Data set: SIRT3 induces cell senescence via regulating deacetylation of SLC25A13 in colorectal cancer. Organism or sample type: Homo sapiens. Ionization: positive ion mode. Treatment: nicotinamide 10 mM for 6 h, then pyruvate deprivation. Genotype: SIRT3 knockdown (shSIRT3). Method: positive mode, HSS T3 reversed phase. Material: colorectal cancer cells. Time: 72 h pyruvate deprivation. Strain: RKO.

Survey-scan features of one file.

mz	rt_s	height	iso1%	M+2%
214.0134	123	5.5e5	-	-
212.1118	123	5.3e5	-	-
330.0923	123	4.9e5	-	-
299.1084	123	4.4e5	-	-
246.1073	123	3.5e5	-	-
147.0645	123	2.9e5	-	-
90.9478	124	2.4e6	-	-
207.9655	124	1.7e6	-	-
167.0919	124	1.3e6	-	-
111.0439	124	1.2e6	-	-
292.1011	124	3.6e5	-	-
115.9639	124	3.6e5	-	-
481.1200	124	3.4e5	-	-
101.0961	125	4.0e6	-	-
251.9913	125	1.6e6	-	-
190.9628	125	1.3e6	-	-
366.0945	125	6.7e5	-	-
161.9602	125	5.8e5	-	-
609.0885	125	4.5e5	-	-
177.9915	125	4.4e5	-	-
208.9733	125	3.5e5	-	-
123.0801	125	3.1e5	-	-
107.0854	125	1.2e6	-	-
279.9862	125	1.2e6	-	-
219.0965	125	1.1e6	-	-
108.9581	125	7.2e5	-	-
167.0558	125	5.6e5	-	-
331.9570	125	5.0e5	-	-
133.9656	125	4.8e5	-	-
223.0332	125	4.5e5	-	-
103.1117	125	4.0e5	-	-
233.9810	126	5.2e6	7	5
81.0702	126	4.6e6	-	-
103.0389	126	3.1e6	-	-
124.0389	126	3.0e6	-	-
126.0545	126	2.1e6	-	-
88.0759	126	1.9e6	-	-
201.0512	126	1.1e6	-	-
113.0595	126	8.9e5	-	-
146.0523	126	8.2e5	-	-
142.0492	126	6.5e5	-	-
160.0596	126	6.4e5	-	-
146.0917	126	5.8e5	-	-
128.0226	126	4.5e5	-	-
192.9633	126	4.4e5	-	-
177.0236	126	4.3e5	-	-
192.0857	126	4.0e5	-	-
152.0798	126	3.2e5	-	-
113.0208	127	2.0e6	-	-
137.0584	127	1.3e6	-	-
151.9760	127	9.7e5	-	-
205.9862	127	9.4e5	-	-
193.0011	127	9.3e5	-	-
164.0909	127	6.9e5	-	-
129.1270	127	4.7e5	-	-
150.0636	127	3.5e5	-	-
119.0342	127	3.2e5	-	-
174.9905	128	1.2e6	-	-
317.1009	128	7.6e5	-	-
186.0866	128	5.8e5	-	-
155.0276	128	5.5e5	-	-
205.0278	128	4.8e5	-	-
166.0494	128	3.6e5	-	-
281.2461	128	3.4e5	-	-
152.0491	129	5.0e6	-	-
189.1225	129	2.6e6	8	-
110.0347	129	2.0e6	-	-
152.0467	129	1.8e6	-	-
152.1178	129	1.5e6	-	-
137.0704	129	1.0e6	-	-
152.0661	129	9.8e5	-	-
346.0076	129	8.4e5	-	-
150.0512	129	8.3e5	-	-
326.0902	129	8.3e5	-	-
152.0442	129	7.5e5	-	-
341.0601	129	6.9e5	-	-
417.1219	129	6.6e5	-	-
197.1136	129	4.5e5	-	-
233.9897	129	3.2e5	-	-
152.0643	130	2.2e6	-	-
304.1011	130	1.1e6	-	-
149.0261	130	7.7e5	-	-
150.0637	130	7.6e5	-	-
179.9706	130	6.4e5	-	-
230.9813	130	5.6e5	-	-
475.1059	130	5.2e5	-	-
275.0072	130	4.5e5	-	-
109.0507	130	4.4e5	-	-
189.9550	130	4.3e5	-	-
136.0328	130	4.3e5	-	-
461.1336	130	4.2e5	-	-
231.9855	130	4.1e5	-	-
156.1011	130	3.7e5	-	-
369.3498	130	3.3e5	-	-
128.0449	131	1.2e6	-	-
454.1532	131	1.1e6	-	-
184.0457	131	5.4e5	-	-
168.0491	131	3.7e5	-	-
365.1107	131	1.6e6	-	-
756.2497	131	1.2e6	-	-
